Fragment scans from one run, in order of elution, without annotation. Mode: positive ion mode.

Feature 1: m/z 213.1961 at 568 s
(112.115,201)
(119.060,371)
(126.122,289)
(148.970,270)
(169.119,270)
(170.197,295)
(173.088,320)
(195.121,276)
(202.224,31)
(213.196,999)

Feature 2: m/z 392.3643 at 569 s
(90.980,359)
(155.116,274)
(156.173,307)
(165.166,353)
(168.069,483)
(171.067,242)
(209.124,300)
(222.960,281)
(223.218,366)
(223.890,222)
(226.953,803)
(255.059,144)
(257.012,209)
(259.107,287)
(260.174,98)
(262.034,98)
(282.859,294)
(283.270,418)
(291.273,300)
(293.146,91)
(306.182,268)
(322.251,242)
(324.816,170)
(325.185,248)
(348.361,242)
(349.289,235)
(375.336,248)
(376.319,157)
(377.346,274)
(386.981,144)
(390.210,157)
(390.289,274)
(390.336,548)
(392.366,999)

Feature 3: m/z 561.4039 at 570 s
(118.093,355)
(156.994,257)
(177.065,218)
(178.858,349)
(197.000,224)
(199.143,235)
(208.889,470)
(209.124,273)
(216.912,300)
(226.954,420)
(254.960,306)
(266.867,235)
(268.852,311)
(270.966,289)
(272.979,273)
(284.812,224)
(288.150,240)
(299.962,273)
(311.307,246)
(344.804,235)
(349.872,268)
(389.166,235)
(422.874,289)
(431.921,295)
(446.697,229)
(446.878,279)
(449.403,404)
(477.208,224)
(478.729,251)
(495.134,284)
(503.194,224)
(520.479,262)
(559.381,595)
(559.520,999)
(559.870,339)
(561.402,813)

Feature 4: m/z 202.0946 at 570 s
(88.083,643)
(95.103,85)
(114.977,356)
(142.064,677)
(146.099,914)
(149.084,914)
(160.972,728)
(161.962,711)
(162.101,542)
(178.957,643)
(179.975,999)
(187.112,779)
(197.992,762)
(202.093,813)

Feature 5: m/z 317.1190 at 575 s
(80.947,579)
(82.945,513)
(90.976,710)
(129.094,500)
(158.920,66)
(162.910,671)
(165.161,473)
(175.095,447)
(187.893,473)
(190.096,421)
(208.906,158)
(214.011,579)
(237.115,749)
(244.141,736)
(254.272,552)
(258.170,999)
(260.171,579)
(271.204,513)
(278.817,434)
(287.141,486)
(315.139,605)

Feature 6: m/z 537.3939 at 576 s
(82.988,78)
(90.976,68)
(107.965,82)
(145.017,83)
(155.966,80)
(175.016,296)
(189.015,80)
(193.029,93)
(217.082,71)
(220.210,75)
(224.076,105)
(226.880,99)
(264.130,80)
(265.249,83)
(266.851,70)
(282.896,73)
(286.899,75)
(300.004,70)
(317.203,76)
(318.792,97)
(323.223,109)
(327.012,82)
(330.867,90)
(334.093,73)
(350.937,73)
(355.994,134)
(371.161,93)
(375.205,95)
(407.329,73)
(412.909,99)
(435.494,95)
(447.323,99)
(448.817,97)
(535.493,173)
(535.533,73)
(537.393,999)

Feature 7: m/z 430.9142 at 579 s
(77.927,265)
(82.946,357)
(90.976,483)
(114.894,275)
(117.091,285)
(147.018,328)
(158.967,459)
(202.106,333)
(214.000,246)
(218.917,135)
(226.859,169)
(226.954,999)
(243.933,169)
(244.915,159)
(250.881,164)
(266.705,145)
(293.193,338)
(294.944,145)
(316.966,183)
(327.070,130)
(362.927,140)
(371.163,193)
(372.226,140)
(377.199,203)
(385.347,154)
(386.265,179)
(391.377,217)
(401.284,212)
(415.247,203)
(428.288,203)
(428.321,227)
(428.403,217)
(429.244,381)
(429.284,261)
(429.321,294)
(429.404,222)

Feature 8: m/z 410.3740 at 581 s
(85.102,270)
(97.095,204)
(106.944,241)
(109.104,250)
(133.100,183)
(160.105,191)
(179.207,229)
(184.173,183)
(196.169,312)
(206.150,183)
(208.887,191)
(216.924,333)
(226.955,221)
(240.230,187)
(246.195,225)
(250.186,241)
(255.052,241)
(257.254,204)
(266.172,183)
(279.259,183)
(295.301,200)
(333.314,212)
(338.343,341)
(339.343,187)
(341.144,204)
(348.325,412)
(348.379,200)
(354.360,254)
(363.176,216)
(366.415,225)
(367.377,545)
(376.320,221)
(377.319,350)
(393.351,325)
(408.316,191)
(410.373,999)

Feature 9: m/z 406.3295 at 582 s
(94.024,106)
(133.091,222)
(135.006,158)
(142.941,130)
(148.936,137)
(151.101,229)
(154.120,134)
(183.146,91)
(214.136,137)
(221.167,151)
(226.958,179)
(238.904,127)
(250.179,102)
(251.174,165)
(266.092,169)
(268.970,130)
(269.958,179)
(270.979,229)
(272.165,155)
(360.320,257)
(360.359,102)
(361.322,141)
(362.309,172)
(362.337,172)
(363.309,155)
(364.169,46)
(364.401,53)
(366.373,148)
(375.382,74)
(391.180,120)
(404.241,155)
(406.324,999)

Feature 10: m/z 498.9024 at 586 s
(90.976,233)
(158.964,748)
(161.017,300)
(170.976,362)
(177.049,215)
(206.999,208)
(216.924,270)
(219.176,313)
(226.950,999)
(227.960,325)
(250.107,331)
(260.106,264)
(298.861,349)
(303.166,306)
(304.993,221)
(319.139,264)
(320.871,239)
(324.898,227)
(327.231,215)
(337.109,313)
(362.928,466)
(370.162,325)
(371.168,276)
(375.039,233)
(376.319,208)
(420.302,276)
(431.945,215)
(431.983,264)
(451.027,337)
(456.354,294)
(480.287,257)
(480.341,306)
(496.214,313)
(496.376,392)
(497.293,227)
(497.402,251)

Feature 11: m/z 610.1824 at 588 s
(134.999,290)
(147.071,223)
(164.128,245)
(198.221,232)
(200.949,357)
(216.923,553)
(221.086,531)
(222.080,232)
(225.051,281)
(226.951,549)
(227.951,317)
(230.156,259)
(239.093,678)
(258.905,236)
(262.903,268)
(267.010,303)
(268.983,277)
(281.049,522)
(284.044,232)
(285.011,553)
(299.063,299)
(301.065,245)
(326.990,303)
(338.991,219)
(355.070,999)
(356.069,518)
(357.062,241)
(371.102,223)
(402.998,259)
(433.385,236)
(491.277,259)
(551.219,272)
(577.116,227)
(583.864,250)
(607.521,259)
(610.189,638)

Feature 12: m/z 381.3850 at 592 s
(95.084,186)
(97.103,179)
(111.113,165)
(115.088,213)
(120.984,138)
(125.131,162)
(135.117,138)
(137.135,199)
(143.120,189)
(152.119,175)
(158.968,206)
(167.180,159)
(174.934,155)
(183.119,162)
(188.103,169)
(214.136,162)
(216.927,169)
(224.059,149)
(226.973,219)
(229.081,145)
(238.179,138)
(241.235,175)
(245.030,142)
(295.151,145)
(297.063,165)
(297.162,152)
(305.302,257)
(310.294,169)
(320.323,159)
(323.158,230)
(336.055,152)
(337.861,175)
(341.257,155)
(349.177,142)
(351.272,159)
(381.384,999)

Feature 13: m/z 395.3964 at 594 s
(95.080,215)
(134.095,319)
(136.008,222)
(158.962,819)
(165.163,395)
(206.990,326)
(221.223,208)
(226.949,590)
(227.948,104)
(251.168,250)
(258.944,264)
(260.016,340)
(269.146,264)
(292.278,160)
(308.332,298)
(310.840,250)
(322.315,278)
(333.319,160)
(334.275,194)
(338.161,326)
(348.338,298)
(349.285,389)
(350.360,333)
(353.362,270)
(355.147,347)
(377.334,381)
(378.331,243)
(379.325,409)
(385.831,264)
(388.060,194)
(390.080,187)
(392.830,180)
(393.137,270)
(393.379,423)
(395.396,999)

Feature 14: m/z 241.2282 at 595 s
(97.099,173)
(174.943,152)
(193.021,109)
(195.143,109)
(197.161,160)
(198.225,88)
(202.097,109)
(216.997,67)
(224.199,107)
(225.284,13)
(241.229,999)

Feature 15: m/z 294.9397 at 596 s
(83.090,239)
(90.976,875)
(95.089,125)
(107.082,156)
(111.114,150)
(118.082,73)
(129.096,109)
(132.006,86)
(153.171,164)
(154.122,117)
(158.964,999)
(159.907,117)
(160.969,70)
(180.022,132)
(193.154,104)
(195.095,88)
(197.206,80)
(220.036,112)
(226.951,955)
(227.876,70)
(227.945,138)
(229.758,67)
(237.115,91)
(241.223,109)
(247.970,117)
(256.113,88)
(261.252,83)
(264.705,106)
(265.252,145)
(278.110,91)
(278.150,93)
(280.133,195)
(280.273,127)
(293.193,93)

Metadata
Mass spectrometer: maXis
Method: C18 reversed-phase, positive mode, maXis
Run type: blank
Study: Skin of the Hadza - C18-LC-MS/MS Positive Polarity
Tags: food, honey, plants, environment
